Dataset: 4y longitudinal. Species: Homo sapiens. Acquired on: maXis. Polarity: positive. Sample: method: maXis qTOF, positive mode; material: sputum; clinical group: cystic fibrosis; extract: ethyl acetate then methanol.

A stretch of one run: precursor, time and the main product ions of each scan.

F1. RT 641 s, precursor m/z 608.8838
91.057; 24
111.116; 22
129.983; 20
135.007; 16
153.166; 19
158.966; 20
177.045; 25
191.102; 26
197.975; 18
200.955; 100
201.228; 14
202.951; 18
207.152; 18
217.105; 20
226.950; 39
255.238; 20
265.965; 68
270.988; 27
282.280; 15
283.269; 33
336.928; 21
337.233; 15
337.957; 12
349.178; 18
360.160; 14
391.863; 14
404.136; 16
404.924; 17
430.915; 15
485.273; 12
492.556; 15
521.830; 11
544.860; 13
576.874; 19
605.451; 12
608.889; 17

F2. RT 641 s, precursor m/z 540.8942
129.988; 35
130.990; 10
133.090; 15
135.003; 19
135.074; 8
140.168; 5
158.966; 27
181.080; 9
197.979; 18
200.954; 100
203.069; 15
226.950; 14
231.058; 16
255.152; 15
265.954; 16
266.972; 14
269.146; 13
270.987; 16
313.053; 4
325.100; 10
336.236; 19
383.256; 10
383.899; 17
384.839; 10
407.146; 12
471.359; 6
494.794; 18
501.457; 4
518.209; 24
520.617; 6
521.698; 7
532.390; 5
534.854; 14
538.261; 19
538.362; 12

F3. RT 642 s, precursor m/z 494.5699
113.133; 7
153.841; 4
158.971; 5
163.072; 4
203.034; 6
220.931; 3
226.210; 3
226.953; 6
227.259; 4
235.078; 5
237.108; 5
240.266; 3
241.916; 5
242.920; 5
275.174; 5
275.203; 5
293.177; 5
327.138; 5
349.182; 7
352.111; 4
357.153; 11
358.997; 3
377.256; 4
389.224; 4
432.354; 4
436.489; 6
452.378; 4
453.275; 5
458.268; 2
492.327; 4
492.559; 4
492.795; 3
494.569; 100

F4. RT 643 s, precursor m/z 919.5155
90.979; 9
158.965; 17
226.953; 100
227.959; 10
270.123; 8
291.986; 8
293.134; 12
294.887; 11
294.939; 26
295.102; 10
295.178; 7
362.932; 18
404.904; 9
414.945; 8
469.934; 8
494.573; 8
514.907; 9
515.905; 8
534.846; 7
557.833; 7
566.904; 10
579.916; 8
582.868; 7
582.901; 9
602.850; 9
646.277; 8
647.574; 27
650.859; 10
693.384; 8
719.904; 9
727.797; 8
746.519; 7
746.721; 8
782.784; 8
828.809; 14
852.437; 9

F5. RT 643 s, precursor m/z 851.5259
158.965; 69
184.077; 33
226.955; 100
227.959; 22
229.943; 10
270.990; 15
275.114; 10
294.938; 21
336.931; 15
338.934; 10
362.944; 14
416.893; 15
430.914; 14
438.917; 16
443.922; 10
446.971; 12
447.911; 16
468.761; 11
472.898; 15
479.181; 10
507.159; 14
549.325; 10
582.875; 13
602.869; 10
640.890; 11
647.562; 31
648.566; 11
680.864; 12
692.787; 11
694.837; 13
701.410; 11
706.072; 9
792.584; 10
798.739; 11
806.599; 10
849.763; 10

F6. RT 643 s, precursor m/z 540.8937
107.087; 15
107.962; 11
123.047; 15
129.988; 10
132.988; 23
133.007; 11
135.002; 9
144.059; 9
158.963; 34
197.974; 19
200.953; 100
200.997; 13
201.964; 14
215.060; 8
226.962; 13
237.111; 11
240.260; 9
255.111; 13
270.980; 16
271.052; 10
289.956; 10
291.119; 10
291.235; 9
315.021; 10
332.157; 8
359.186; 9
367.215; 13
398.876; 8
409.221; 8
481.305; 11
494.422; 12
498.328; 10
499.400; 11
501.341; 9
520.440; 8
538.599; 12

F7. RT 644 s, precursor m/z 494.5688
137.052; 3
141.063; 3
158.964; 3
163.042; 3
191.174; 4
195.096; 3
203.914; 3
240.925; 2
242.285; 5
242.939; 4
270.314; 5
293.072; 3
296.043; 2
297.243; 4
309.167; 4
310.912; 3
311.190; 2
312.328; 3
332.898; 3
351.275; 3
353.397; 2
381.306; 3
389.884; 2
416.378; 2
425.134; 2
440.858; 3
452.378; 3
459.828; 2
488.866; 2
490.765; 2
491.312; 3
492.380; 3
492.428; 2
492.549; 4
492.927; 2
494.570; 100

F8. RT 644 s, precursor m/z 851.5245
100.960; 8
158.965; 15
184.072; 7
189.143; 6
193.083; 8
215.122; 8
226.129; 6
226.952; 100
228.025; 8
265.972; 7
364.930; 6
397.018; 7
437.883; 7
440.946; 7
446.903; 7
447.906; 12
494.586; 6
498.915; 7
509.250; 7
513.941; 10
515.905; 9
540.882; 8
582.889; 6
583.866; 11
612.346; 10
647.562; 27
647.877; 7
648.558; 10
649.560; 7
651.865; 6
670.827; 10
760.794; 11
761.773; 7
777.808; 9
796.564; 6
849.671; 7

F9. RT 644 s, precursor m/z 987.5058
158.963; 14
226.952; 59
242.929; 12
265.972; 10
294.946; 16
304.301; 9
362.744; 9
362.929; 100
363.932; 10
365.143; 13
365.950; 12
402.944; 11
540.900; 10
566.908; 10
625.849; 11
628.371; 19
647.576; 17
648.560; 9
664.630; 12
692.934; 11
717.898; 8
718.842; 10
718.882; 16
722.138; 12
723.556; 11
724.574; 10
780.625; 12
806.791; 9
835.597; 12
867.784; 13
884.253; 9
896.759; 10
907.287; 10
922.698; 14
936.210; 11
943.807; 13

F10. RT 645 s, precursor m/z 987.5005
114.032; 10
158.965; 29
200.952; 9
226.954; 100
227.958; 9
228.963; 8
293.041; 13
294.943; 8
336.933; 7
352.918; 9
353.027; 8
361.157; 8
362.927; 30
367.169; 10
378.893; 7
401.941; 8
430.923; 9
446.984; 7
488.880; 8
540.886; 10
583.947; 8
647.556; 15
650.859; 8
692.813; 8
695.766; 9
710.993; 10
773.346; 8
807.572; 9
815.577; 8
828.799; 8
848.597; 8
850.726; 8
851.416; 7
900.896; 8
910.911; 7
985.859; 7

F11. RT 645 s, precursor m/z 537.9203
123.044; 21
129.985; 20
132.982; 24
140.977; 32
158.970; 20
164.933; 15
197.979; 27
199.001; 27
200.952; 100
205.126; 25
217.927; 22
225.104; 23
226.951; 45
227.953; 19
230.922; 20
230.998; 8
254.291; 20
265.963; 51
282.314; 47
299.061; 13
299.350; 7
304.169; 16
319.235; 17
335.065; 16
336.930; 22
401.140; 12
409.196; 18
417.251; 19
421.858; 12
447.346; 17
493.568; 20
494.524; 15
497.387; 25
535.346; 16
535.462; 20

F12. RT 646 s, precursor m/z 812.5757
124.995; 13
135.103; 26
135.173; 12
150.128; 100
151.136; 16
158.970; 11
184.074; 33
185.081; 12
200.951; 14
208.001; 11
226.955; 48
265.963; 12
266.962; 12
270.976; 23
336.933; 30
341.311; 11
342.306; 12
362.929; 12
363.078; 10
403.964; 11
404.926; 13
430.924; 12
472.894; 21
502.857; 14
534.845; 10
566.879; 10
570.867; 10
601.520; 13
620.786; 10
625.516; 14
628.551; 12
634.874; 11
678.633; 10
743.695; 10
755.480; 10
771.643; 12
